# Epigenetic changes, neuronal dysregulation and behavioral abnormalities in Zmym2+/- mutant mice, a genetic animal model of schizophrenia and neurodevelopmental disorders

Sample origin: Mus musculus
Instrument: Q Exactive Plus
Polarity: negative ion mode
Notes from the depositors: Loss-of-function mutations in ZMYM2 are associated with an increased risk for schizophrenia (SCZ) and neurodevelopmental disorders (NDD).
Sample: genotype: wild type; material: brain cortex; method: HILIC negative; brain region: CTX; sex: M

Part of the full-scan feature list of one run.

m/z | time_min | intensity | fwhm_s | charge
136.937 | 14.02 | 2.8e5 | 4 | -
140.986 | 14.02 | 2.6e5 | 32 | -
96.960 | 14.02 | 1.9e5 | 1 | -
95.980 | 14.02 | 1.2e5 | 6 | -
172.991 | 14.03 | 2.2e5 | 13 | -
172.950 | 14.03 | 2.3e5 | 7 | -
73.030 | 14.04 | 2.6e5 | 2 | 1
96.976 | 14.04 | 1.8e5 | 28 | -
89.024 | 14.06 | 7.4e5 | 1 | -
130.087 | 14.06 | 1.6e5 | 17 | -
136.937 | 14.07 | 3.8e5 | 3 | -
95.980 | 14.07 | 1.2e5 | 7 | -
89.024 | 14.08 | 7.3e5 | 1 | -
73.030 | 14.09 | 2.6e5 | 5 | 1
122.976 | 14.09 | 1.1e6 | 7 | -
89.024 | 14.10 | 7.4e5 | 5 | -
96.960 | 14.10 | 1.9e5 | 4 | -
78.967 | 14.10 | 1.1e5 | 7 | -
136.937 | 14.13 | 2.8e5 | 5 | -
122.976 | 14.16 | 1.2e6 | 3 | -
364.239 | 14.17 | 1.2e5 | 55 | -
99.009 | 14.17 | 1.1e5 | 6 | -
73.030 | 14.18 | 2.7e5 | 3 | -
118.041 | 14.18 | 2.6e5 | 13 | -
89.024 | 14.18 | 6.9e5 | 2 | -
122.976 | 14.19 | 1.3e6 | 1 | 1
96.960 | 14.20 | 1.5e5 | 3 | -
122.976 | 14.21 | 1.3e6 | 2 | -
73.030 | 14.21 | 2.7e5 | 4 | -
136.937 | 14.23 | 3.4e5 | 20 | -
511.328 | 14.23 | 2.4e5 | 57 | -
95.980 | 14.24 | 1.4e5 | 8 | -
122.976 | 14.25 | 1.3e6 | 2 | -
89.024 | 14.25 | 6.8e5 | 2 | -
96.960 | 14.26 | 1.3e5 | 12 | -
78.967 | 14.26 | 1.1e5 | 11 | -
180.981 | 14.28 | 1.1e6 | 49 | -
279.996 | 14.28 | 6.6e5 | 10 | 2
73.029 | 14.28 | 2.5e5 | 2 | -
227.202 | 14.28 | 1.7e5 | 15 | -
